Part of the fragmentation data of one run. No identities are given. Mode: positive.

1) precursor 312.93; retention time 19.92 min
302.88 [47]
299.90 [31]
294.92 [100]
293.91 [30]
291.39 [32]
290.89 [28]
284.42 [29]
282.50 [28]
276.91 [29]
260.91 [36]
258.90 [40]
233.22 [29]
210.91 [27]
181.82 [26]
160.56 [28]
155.10 [35]
130.97 [35]
52.67 [28]

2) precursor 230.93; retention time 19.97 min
230.93 [40]
229.14 [58]
228.95 [35]
208.75 [44]
205.95 [40]
198.63 [35]
191.94 [100]
185.92 [45]
184.96 [43]
175.96 [44]
173.92 [42]
165.43 [42]
158.93 [36]
142.98 [40]
142.96 [40]
140.59 [35]
130.97 [41]
109.53 [40]

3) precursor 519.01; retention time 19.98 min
519.00 [28]
509.99 [33]
508.51 [36]
508.01 [37]
507.50 [35]
506.28 [30]
503.90 [34]
498.99 [34]
498.49 [100]
479.14 [29]
460.86 [33]
456.82 [30]
455.25 [32]
444.96 [31]
425.33 [42]
395.48 [32]
375.16 [43]
323.20 [30]

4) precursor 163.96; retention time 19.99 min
162.06 [49]
154.95 [41]
149.06 [52]
148.57 [46]
148.56 [51]
142.98 [47]
140.55 [57]
139.96 [43]
139.56 [100]
133.98 [42]
133.01 [41]
131.56 [46]
131.05 [42]
130.56 [47]
124.97 [49]
115.97 [61]
108.96 [38]
106.96 [40]

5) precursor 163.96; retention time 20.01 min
158.51 [40]
148.56 [35]
145.00 [37]
143.98 [40]
142.98 [40]
139.56 [48]
138.94 [36]
134.94 [41]
133.98 [100]
124.98 [96]
121.55 [40]
117.03 [36]
116.97 [44]
115.97 [40]
106.96 [38]
97.96 [79]
88.95 [36]
47.08 [37]

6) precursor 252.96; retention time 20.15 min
252.96 [42]
240.45 [15]
239.44 [14]
235.94 [27]
235.43 [15]
234.95 [100]
230.93 [22]
216.94 [52]
215.94 [14]
215.46 [16]
202.96 [14]
199.95 [14]
198.96 [14]
198.93 [67]
194.93 [15]
183.94 [14]
163.96 [16]
143.88 [16]

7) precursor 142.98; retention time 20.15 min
142.98 [38]
133.98 [44]
131.96 [42]
125.99 [39]
125.77 [39]
124.97 [100]
123.82 [33]
121.96 [82]
115.97 [50]
111.50 [55]
110.03 [46]
106.97 [52]
103.95 [46]
97.01 [47]
86.31 [25]
72.14 [5]
70.33 [30]

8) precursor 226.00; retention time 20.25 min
215.06 [40]
207.97 [36]
203.93 [40]
202.99 [44]
184.97 [100]
170.05 [46]
166.96 [75]
161.97 [38]
159.04 [47]
158.97 [46]
156.98 [90]
148.95 [35]
138.96 [74]
134.98 [35]
129.97 [35]
126.97 [44]
120.95 [36]
99.01 [45]

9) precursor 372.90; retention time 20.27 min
372.89 [40]
355.88 [68]
354.93 [25]
354.88 [100]
344.08 [31]
335.39 [24]
328.38 [30]
325.87 [27]
325.56 [25]
320.86 [30]
318.87 [39]
309.41 [28]
308.91 [27]
306.88 [28]
291.41 [27]
244.92 [29]
216.96 [27]
171.79 [26]

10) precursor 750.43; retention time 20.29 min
750.44 [100]
750.23 [50]
713.23 [69]
712.36 [53]
685.06 [53]
651.88 [57]
643.70 [56]
642.37 [50]
634.77 [63]
616.80 [82]
611.80 [63]
550.46 [79]
533.31 [49]
506.48 [74]
380.19 [61]
274.15 [60]
201.13 [60]
120.08 [72]

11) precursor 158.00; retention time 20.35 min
154.95 [16]
142.99 [26]
135.09 [20]
134.98 [17]
134.95 [16]
134.49 [21]
133.98 [100]
131.49 [17]
126.01 [20]
125.97 [15]
124.98 [38]
116.97 [55]
116.93 [16]
115.97 [28]
106.99 [22]
106.96 [16]
99.96 [19]
97.96 [18]

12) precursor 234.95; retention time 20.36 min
235.07 [63]
234.95 [100]
233.06 [35]
222.94 [33]
216.94 [83]
214.94 [32]
209.55 [44]
209.06 [27]
207.14 [42]
200.96 [52]
199.94 [36]
193.93 [46]
193.91 [37]
191.98 [36]
174.97 [43]
170.98 [27]
168.93 [33]
134.98 [50]

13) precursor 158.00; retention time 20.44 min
158.00 [29]
154.49 [31]
152.95 [28]
145.49 [45]
143.99 [29]
142.98 [39]
138.94 [30]
134.95 [29]
133.98 [100]
125.97 [29]
116.98 [36]
115.97 [37]
110.58 [31]
106.99 [66]
99.52 [27]
97.98 [27]
97.96 [31]
58.96 [41]

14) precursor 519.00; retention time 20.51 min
517.22 [29]
509.49 [33]
508.53 [33]
507.50 [63]
504.21 [30]
498.49 [100]
498.31 [29]
490.00 [38]
464.35 [29]
443.92 [35]
428.63 [28]
414.30 [28]
412.87 [27]
379.86 [28]
347.19 [35]
306.02 [30]
267.91 [38]
92.24 [31]

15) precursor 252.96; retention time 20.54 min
252.95 [24]
250.96 [27]
247.92 [24]
242.92 [29]
234.95 [100]
218.93 [30]
216.94 [46]
200.92 [24]
198.93 [32]
191.62 [23]
177.39 [23]
167.00 [25]
156.98 [85]
148.87 [24]
141.04 [24]
136.94 [26]
90.06 [24]
70.88 [25]

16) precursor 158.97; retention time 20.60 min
152.95 [28]
142.99 [60]
138.95 [24]
135.97 [32]
135.48 [26]
134.48 [28]
133.98 [100]
132.97 [26]
125.99 [26]
125.48 [28]
124.97 [66]
116.98 [29]
115.97 [26]
115.51 [24]
107.97 [24]
107.00 [26]
106.96 [46]
88.96 [31]

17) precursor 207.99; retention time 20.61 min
200.96 [27]
194.95 [35]
193.47 [39]
193.13 [37]
184.97 [100]
183.93 [30]
174.99 [30]
166.99 [50]
157.94 [34]
149.03 [32]
145.07 [41]
125.99 [57]
125.00 [27]
124.99 [34]
122.97 [28]
120.96 [35]
112.44 [32]
47.87 [37]

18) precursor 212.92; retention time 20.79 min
194.90 [51]
191.95 [49]
188.08 [52]
187.56 [77]
184.95 [56]
175.96 [50]
173.01 [51]
172.98 [60]
165.48 [50]
148.94 [55]
146.91 [56]
143.48 [46]
143.38 [47]
133.98 [100]
125.98 [47]
124.97 [59]
97.96 [53]
88.95 [86]

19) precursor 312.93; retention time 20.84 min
312.93 [77]
300.92 [43]
296.91 [58]
295.92 [50]
294.92 [100]
290.91 [46]
278.91 [37]
276.91 [68]
274.90 [47]
269.92 [38]
265.13 [42]
262.46 [43]
259.91 [42]
258.90 [42]
257.06 [64]
237.37 [47]
158.93 [48]
87.93 [48]

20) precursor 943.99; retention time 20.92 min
944.08 [20]
943.99 [100]
943.90 [18]
904.03 [12]
901.59 [16]
897.62 [15]
894.89 [12]
889.66 [21]
873.15 [22]
868.29 [34]
864.68 [25]
864.39 [17]
817.29 [32]
806.70 [23]
792.14 [14]
573.36 [18]
116.07 [27]
77.39 [15]

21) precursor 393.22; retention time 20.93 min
393.27 [38]
393.22 [100]
383.86 [42]
377.90 [45]
375.21 [82]
361.39 [45]
360.38 [47]
354.89 [80]
350.06 [52]
339.99 [35]
318.84 [37]
295.19 [34]
293.33 [35]
277.50 [34]
236.56 [43]
180.98 [35]
161.96 [38]
114.60 [42]

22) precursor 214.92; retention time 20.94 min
200.95 [43]
199.98 [30]
194.95 [31]
191.94 [100]
173.93 [43]
172.45 [32]
166.95 [36]
164.99 [30]
155.45 [33]
153.92 [30]
151.93 [30]
150.08 [33]
143.99 [30]
143.48 [34]
142.99 [34]
134.94 [30]
134.47 [32]
95.09 [36]

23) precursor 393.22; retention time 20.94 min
393.22 [100]
377.92 [38]
375.22 [41]
375.11 [30]
372.90 [32]
370.18 [23]
364.04 [23]
330.93 [30]
318.17 [28]
312.87 [26]
311.18 [25]
308.92 [35]
300.86 [27]
294.90 [27]
285.19 [29]
276.96 [23]
239.13 [23]
134.06 [29]

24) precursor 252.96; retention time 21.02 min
252.96 [40]
240.93 [17]
240.45 [15]
238.42 [17]
235.31 [18]
234.95 [100]
232.93 [24]
216.95 [37]
213.93 [15]
198.93 [31]
177.01 [16]
172.97 [16]
148.05 [15]
141.98 [15]
87.23 [15]
72.23 [17]
55.02 [19]
48.71 [18]

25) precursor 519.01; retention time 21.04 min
518.91 [26]
517.48 [23]
516.32 [25]
509.02 [25]
508.00 [25]
503.78 [22]
502.82 [24]
499.50 [26]
498.99 [22]
498.49 [100]
496.77 [31]
480.47 [25]
475.15 [23]
447.49 [32]
408.33 [30]
366.86 [22]
317.13 [23]
177.11 [25]

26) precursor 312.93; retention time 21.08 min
312.93 [88]
302.41 [35]
300.91 [38]
297.93 [38]
297.13 [33]
296.91 [51]
294.92 [100]
292.95 [37]
290.89 [32]
278.92 [37]
277.91 [37]
276.91 [50]
272.07 [37]
254.57 [41]
248.94 [34]
239.94 [45]
196.92 [38]
192.92 [37]

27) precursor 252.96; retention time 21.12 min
252.94 [35]
241.44 [19]
240.44 [20]
238.43 [19]
236.93 [18]
235.95 [30]
234.95 [100]
231.44 [19]
224.99 [20]
216.94 [42]
214.92 [19]
198.92 [37]
196.90 [20]
188.41 [18]
188.16 [20]
185.65 [20]
161.10 [20]
61.83 [20]

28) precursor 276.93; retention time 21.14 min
274.90 [19]
261.41 [23]
253.97 [24]
239.93 [19]
236.92 [18]
235.95 [30]
234.95 [100]
216.94 [36]
216.53 [22]
202.95 [18]
198.93 [51]
194.91 [17]
180.94 [20]
165.07 [21]
152.96 [17]
146.25 [20]
141.07 [21]
119.04 [22]

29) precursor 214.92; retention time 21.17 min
213.01 [39]
209.95 [42]
201.93 [38]
200.95 [43]
200.91 [42]
196.45 [51]
191.94 [50]
186.96 [36]
185.00 [40]
177.95 [48]
174.98 [35]
166.47 [44]
163.47 [39]
148.98 [38]
142.92 [39]
133.98 [100]
116.47 [41]
88.95 [44]

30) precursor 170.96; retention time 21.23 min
170.97 [38]
159.05 [24]
153.29 [24]
152.96 [48]
150.48 [24]
148.98 [27]
148.56 [29]
143.49 [24]
142.99 [26]
134.97 [28]
134.94 [42]
134.48 [27]
133.98 [42]
133.96 [29]
130.01 [100]
119.01 [27]
106.96 [30]
97.98 [30]

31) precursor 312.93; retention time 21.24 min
312.93 [46]
308.90 [27]
300.40 [26]
296.07 [23]
294.91 [100]
290.90 [37]
287.92 [30]
285.45 [33]
278.90 [24]
276.90 [40]
275.95 [30]
269.91 [25]
259.89 [24]
258.90 [45]
255.93 [28]
234.02 [28]
232.13 [23]
170.50 [26]

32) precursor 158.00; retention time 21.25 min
154.99 [30]
142.98 [64]
141.96 [37]
140.93 [36]
135.47 [35]
135.44 [29]
134.48 [35]
133.98 [76]
126.97 [32]
125.97 [39]
124.98 [100]
115.97 [66]
112.94 [39]
107.00 [40]
106.99 [38]
106.43 [39]
88.77 [30]
66.20 [31]

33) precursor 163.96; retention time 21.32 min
154.95 [38]
148.56 [87]
144.96 [40]
142.98 [47]
140.06 [60]
139.55 [50]
134.97 [48]
133.98 [60]
130.56 [52]
124.98 [100]
120.94 [40]
120.09 [46]
120.04 [54]
115.97 [81]
107.07 [40]
106.96 [50]
98.99 [55]
83.51 [39]

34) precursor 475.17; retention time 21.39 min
475.16 [100]
472.77 [29]
432.90 [42]
429.19 [37]
421.82 [38]
399.34 [37]
322.21 [34]
300.15 [56]
299.12 [29]
286.13 [30]
285.12 [65]
271.15 [29]
255.13 [29]
242.16 [29]
224.11 [35]
212.10 [36]
209.13 [28]
68.09 [29]

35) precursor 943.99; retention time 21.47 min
944.00 [100]
913.22 [38]
895.71 [35]
890.60 [34]
883.75 [30]
873.57 [27]
866.62 [21]
834.63 [29]
821.30 [26]
789.48 [29]
734.37 [28]
721.62 [35]
523.55 [22]
463.84 [31]
414.22 [32]
359.54 [21]
356.23 [30]
150.98 [59]

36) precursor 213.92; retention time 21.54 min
209.96 [33]
201.96 [29]
200.95 [51]
196.09 [32]
173.46 [31]
172.96 [30]
170.94 [28]
164.46 [28]
163.96 [30]
158.05 [29]
157.01 [32]
146.99 [29]
145.06 [30]
142.98 [69]
134.97 [30]
133.98 [100]
125.98 [34]
124.97 [30]

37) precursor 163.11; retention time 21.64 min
151.07 [34]
148.58 [33]
142.98 [58]
141.03 [33]
139.56 [62]
138.55 [36]
137.06 [32]
134.98 [34]
128.05 [100]
128.00 [33]
124.97 [32]
124.47 [40]
122.55 [34]
110.04 [32]
101.03 [34]
100.02 [38]
92.02 [35]
88.95 [40]

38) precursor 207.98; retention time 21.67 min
205.02 [40]
184.97 [100]
184.12 [40]
182.98 [44]
174.99 [46]
169.08 [42]
167.04 [46]
166.95 [39]
164.97 [51]
157.95 [42]
145.99 [51]
138.96 [45]
125.99 [42]
124.96 [54]
121.99 [42]
97.99 [47]
89.35 [41]
70.87 [52]

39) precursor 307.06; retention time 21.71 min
307.10 [37]
305.16 [47]
304.95 [37]
301.01 [36]
279.03 [43]
277.03 [100]
276.05 [70]
271.66 [36]
267.65 [44]
260.92 [43]
247.94 [37]
244.09 [35]
242.89 [36]
205.10 [41]
160.98 [57]
159.98 [38]
158.97 [83]
49.68 [37]

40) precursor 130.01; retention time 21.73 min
130.01 [71]
104.77 [98]
99.51 [100]
97.49 [12]
87.51 [85]
86.95 [60]
83.44 [12]

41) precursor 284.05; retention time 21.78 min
284.05 [100]
279.93 [41]
270.92 [65]
260.93 [41]
253.65 [36]
252.04 [38]
244.63 [36]
241.11 [44]
240.93 [38]
233.90 [41]
228.90 [51]
227.98 [37]
216.94 [38]
214.95 [35]
207.04 [50]
186.51 [38]
179.55 [49]
163.16 [51]

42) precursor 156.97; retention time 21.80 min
145.49 [47]
143.46 [47]
142.98 [100]
134.95 [35]
134.48 [43]
133.98 [82]
127.97 [40]
125.99 [46]
124.97 [75]
123.01 [35]
118.97 [39]
116.97 [45]
106.99 [73]
106.96 [89]
100.95 [37]
97.96 [47]
88.95 [50]
57.87 [50]

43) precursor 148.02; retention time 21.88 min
148.17 [35]
148.02 [47]
143.98 [45]
138.95 [51]
135.98 [49]
134.48 [45]
133.98 [39]
132.00 [41]
130.03 [52]
130.01 [100]
128.57 [45]
126.98 [35]
123.97 [45]
122.97 [39]
116.96 [55]
110.98 [34]
106.04 [45]
105.95 [34]

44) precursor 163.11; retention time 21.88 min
150.56 [28]
149.06 [23]
148.56 [46]
143.48 [24]
142.99 [31]
139.56 [66]
137.05 [29]
134.98 [27]
133.98 [100]
131.02 [25]
130.55 [38]
124.98 [47]
121.54 [28]
121.05 [22]
119.04 [25]
116.97 [24]
115.97 [26]
110.05 [23]

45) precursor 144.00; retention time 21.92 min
134.95 [42]
133.98 [43]
133.96 [38]
131.96 [40]
124.97 [84]
121.97 [33]
121.91 [37]
120.04 [43]
115.97 [86]
114.05 [43]
113.05 [50]
110.11 [48]
107.96 [40]
106.96 [100]
103.95 [64]
102.01 [32]
98.96 [55]
69.72 [46]

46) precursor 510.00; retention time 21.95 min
501.31 [35]
472.80 [38]
452.37 [46]
444.72 [57]
433.86 [38]
432.82 [45]
392.55 [46]
374.20 [56]
367.16 [42]
367.11 [37]
338.20 [50]
332.23 [39]
299.16 [35]
299.13 [100]
266.59 [45]
217.16 [59]
145.07 [46]
109.28 [46]

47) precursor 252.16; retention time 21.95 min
252.17 [36]
234.95 [100]
230.93 [25]
228.95 [21]
222.43 [21]
216.94 [44]
212.91 [36]
210.95 [27]
210.45 [21]
200.95 [27]
194.68 [21]
172.97 [21]
168.93 [20]
152.96 [21]
145.92 [26]
104.48 [23]
83.57 [42]
55.27 [26]

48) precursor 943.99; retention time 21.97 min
944.09 [31]
944.01 [100]
910.56 [23]
906.63 [17]
896.12 [19]
880.79 [21]
857.70 [28]
850.44 [26]
838.69 [21]
829.82 [16]
817.65 [21]
806.64 [24]
804.10 [20]
767.63 [31]
759.65 [28]
694.68 [31]
617.67 [18]
566.22 [23]

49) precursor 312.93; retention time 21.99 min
302.94 [25]
295.91 [33]
294.92 [53]
291.11 [23]
290.90 [28]
279.64 [37]
276.91 [100]
275.98 [32]
272.08 [31]
260.64 [27]
258.91 [24]
257.07 [27]
252.90 [30]
227.09 [26]
223.92 [31]
202.96 [25]
193.55 [31]
140.81 [24]

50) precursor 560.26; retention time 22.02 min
560.26 [100]
557.24 [12]
552.51 [15]
542.24 [14]
540.38 [12]
532.52 [15]
520.81 [14]
509.09 [14]
500.55 [16]
474.50 [16]
425.89 [14]
421.85 [13]
394.31 [14]
389.84 [16]
381.30 [12]
189.08 [17]
131.09 [12]
112.77 [17]

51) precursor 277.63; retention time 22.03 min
258.92 [28]
238.92 [32]
236.42 [27]
235.95 [38]
234.95 [100]
217.94 [40]
216.97 [35]
216.94 [27]
211.15 [26]
211.10 [29]
200.95 [34]
198.96 [27]
180.95 [27]
180.90 [38]
170.96 [35]
166.08 [31]
152.95 [26]
146.97 [35]

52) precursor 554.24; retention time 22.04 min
554.24 [100]
538.35 [9]
538.25 [9]
537.24 [27]
536.24 [56]
532.62 [9]
524.56 [9]
518.22 [24]
506.23 [10]
501.22 [11]
500.22 [8]
381.32 [9]
352.09 [8]
255.22 [13]
253.19 [11]
225.11 [10]
173.10 [10]
171.13 [8]

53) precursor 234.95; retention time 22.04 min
234.96 [100]
216.94 [83]
215.96 [25]
213.93 [26]
210.94 [26]
203.95 [30]
201.96 [35]
200.93 [34]
200.10 [34]
199.07 [30]
197.93 [27]
191.94 [44]
186.93 [39]
184.97 [28]
182.94 [25]
153.10 [30]
125.03 [30]
120.96 [26]

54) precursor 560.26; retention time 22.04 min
560.26 [100]
558.37 [22]
558.34 [18]
557.37 [13]
544.22 [15]
528.30 [13]
527.33 [16]
526.60 [15]
499.84 [12]
497.86 [13]
484.78 [14]
469.57 [14]
455.81 [14]
425.87 [14]
393.32 [16]
382.32 [14]
254.20 [16]
187.15 [14]

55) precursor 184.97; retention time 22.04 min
184.96 [35]
175.08 [45]
173.96 [37]
164.11 [31]
161.96 [34]
142.98 [100]
139.99 [33]
138.95 [31]
137.95 [33]
135.49 [38]
133.98 [35]
126.97 [39]
124.97 [64]
115.97 [43]
114.96 [33]
113.96 [37]
106.96 [35]
86.97 [40]

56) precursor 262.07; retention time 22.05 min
262.07 [47]
248.43 [34]
236.94 [32]
216.07 [100]
213.07 [30]
208.97 [32]
202.05 [43]
197.00 [30]
184.04 [30]
174.06 [40]
173.95 [35]
173.10 [38]
171.08 [52]
170.08 [74]
163.96 [32]
148.42 [29]
142.67 [36]
48.30 [34]

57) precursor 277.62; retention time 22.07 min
261.16 [28]
257.97 [40]
256.06 [27]
252.96 [81]
248.94 [45]
246.64 [32]
237.91 [30]
237.13 [33]
234.96 [100]
225.63 [26]
224.92 [31]
216.94 [32]
198.93 [56]
180.95 [44]
162.94 [31]
120.70 [24]
104.32 [26]
99.98 [27]

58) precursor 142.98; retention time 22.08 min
142.99 [66]
138.96 [44]
133.98 [53]
133.02 [37]
131.96 [82]
128.53 [50]
124.96 [31]
121.97 [39]
117.39 [32]
115.97 [100]
115.05 [33]
114.49 [45]
110.52 [40]
103.95 [77]
102.02 [44]
97.96 [43]

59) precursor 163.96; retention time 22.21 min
159.98 [24]
149.07 [25]
148.56 [56]
142.99 [82]
140.56 [36]
139.56 [100]
139.03 [24]
133.98 [30]
128.05 [57]
125.98 [32]
124.98 [53]
121.55 [28]
119.05 [51]
118.53 [28]
112.55 [29]
101.03 [31]
100.58 [26]
68.76 [30]

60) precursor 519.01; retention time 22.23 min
507.50 [61]
502.70 [31]
498.49 [100]
489.47 [33]
480.27 [57]
462.28 [33]
448.42 [34]
443.91 [37]
424.49 [37]
417.17 [38]
394.25 [34]
361.47 [31]
326.06 [37]
311.97 [31]
303.10 [31]
208.08 [34]
133.09 [39]
121.10 [30]

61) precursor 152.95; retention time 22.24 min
152.95 [100]
151.13 [39]
149.07 [44]
147.04 [46]
134.94 [100]
134.58 [45]
133.99 [50]
131.59 [38]
130.55 [50]
130.03 [47]
128.55 [47]
116.94 [43]
113.04 [44]
110.97 [54]
106.50 [50]
91.08 [55]
89.52 [48]
58.53 [46]

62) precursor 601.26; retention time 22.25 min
567.22 [35]
554.60 [43]
543.79 [40]
452.14 [49]
419.85 [36]
406.72 [41]
359.13 [35]
355.10 [35]
303.14 [37]
300.14 [35]
299.14 [100]
243.11 [33]
241.13 [38]
166.08 [35]
147.07 [35]
134.49 [32]
123.11 [35]
121.63 [32]

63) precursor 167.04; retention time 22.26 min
158.03 [46]
154.60 [38]
153.96 [41]
153.51 [51]
147.01 [49]
144.00 [100]
142.99 [51]
142.00 [40]
136.98 [52]
134.98 [42]
134.94 [53]
133.98 [44]
133.91 [40]
126.01 [41]
125.99 [40]
124.98 [49]
118.77 [37]
46.20 [44]

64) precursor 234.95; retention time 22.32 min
235.08 [24]
234.95 [100]
226.02 [25]
222.15 [24]
216.94 [36]
211.29 [23]
198.93 [39]
198.06 [26]
197.91 [23]
193.98 [22]
191.58 [24]
188.93 [25]
184.98 [22]
184.20 [27]
174.93 [22]
155.92 [26]
151.97 [24]
48.00 [26]

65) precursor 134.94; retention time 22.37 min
134.95 [58]
134.94 [70]
124.97 [100]
116.93 [70]
115.97 [78]
98.98 [73]

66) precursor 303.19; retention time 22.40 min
303.20 [100]
301.06 [34]
290.91 [30]
290.09 [35]
286.93 [31]
274.16 [42]
270.42 [39]
259.61 [34]
258.44 [39]
227.00 [40]
212.10 [30]
189.53 [32]
180.95 [28]
169.02 [32]
113.87 [30]
113.05 [30]
107.08 [28]
46.67 [29]

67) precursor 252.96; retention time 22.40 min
252.96 [19]
251.13 [22]
249.44 [20]
235.95 [28]
234.95 [100]
230.94 [20]
228.45 [19]
227.96 [22]
221.92 [29]
221.62 [25]
217.94 [28]
217.11 [20]
216.94 [30]
213.92 [25]
203.92 [21]
198.93 [33]
169.99 [18]
156.98 [19]

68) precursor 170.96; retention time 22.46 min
168.04 [70]
158.97 [83]
155.07 [66]
149.03 [82]
147.47 [75]
145.98 [83]
137.45 [68]
134.98 [66]
134.94 [68]
133.99 [97]
127.96 [90]
125.47 [89]
116.93 [100]
114.91 [73]
113.96 [70]
113.94 [70]
50.69 [68]
47.32 [90]

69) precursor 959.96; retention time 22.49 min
960.05 [20]
959.97 [100]
929.12 [17]
903.61 [12]
898.87 [16]
866.62 [17]
864.65 [17]
855.77 [12]
848.40 [12]
840.43 [14]
827.16 [11]
770.84 [17]
714.12 [13]
674.07 [18]
603.80 [12]
300.12 [12]
158.38 [14]
129.10 [13]

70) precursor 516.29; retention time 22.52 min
482.29 [37]
481.28 [38]
480.28 [100]
464.27 [21]
463.27 [28]
462.26 [42]
400.86 [19]
386.00 [20]
355.26 [20]
281.20 [20]
274.12 [20]
256.18 [19]
178.16 [18]
147.12 [27]
129.56 [18]
128.65 [19]
126.02 [40]
93.93 [19]

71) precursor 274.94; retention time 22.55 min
263.64 [23]
261.91 [41]
258.58 [24]
255.43 [27]
252.97 [30]
252.92 [23]
251.92 [23]
250.02 [24]
243.75 [29]
242.44 [19]
237.65 [20]
234.95 [100]
219.08 [25]
218.11 [21]
216.94 [32]
214.93 [21]
212.14 [25]
198.93 [30]

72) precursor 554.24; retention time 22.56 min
554.25 [100]
538.35 [21]
537.22 [18]
536.23 [62]
529.80 [17]
519.24 [27]
518.24 [35]
502.33 [18]
495.23 [17]
459.45 [19]
452.55 [19]
384.55 [17]
381.33 [37]
362.11 [16]
253.20 [21]
213.17 [17]
185.14 [17]
169.10 [18]

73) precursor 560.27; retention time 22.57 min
560.34 [28]
560.26 [100]
558.38 [17]
558.32 [17]
558.24 [15]
557.36 [13]
533.54 [14]
530.22 [14]
503.32 [13]
481.23 [14]
470.82 [14]
464.83 [17]
425.82 [14]
423.58 [17]
418.78 [16]
400.35 [14]
228.82 [15]
131.09 [14]

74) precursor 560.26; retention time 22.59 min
560.57 [12]
560.26 [100]
558.36 [13]
557.38 [21]
556.38 [15]
543.90 [15]
538.28 [13]
507.51 [14]
505.53 [12]
468.45 [12]
383.64 [12]
352.87 [12]
338.30 [13]
325.05 [12]
308.25 [13]
278.96 [14]
162.39 [12]
133.10 [13]

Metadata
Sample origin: Mus musculus
Acquired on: maXis
Sample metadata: material: intestine
Project: Autism MIA mouse model 20140808
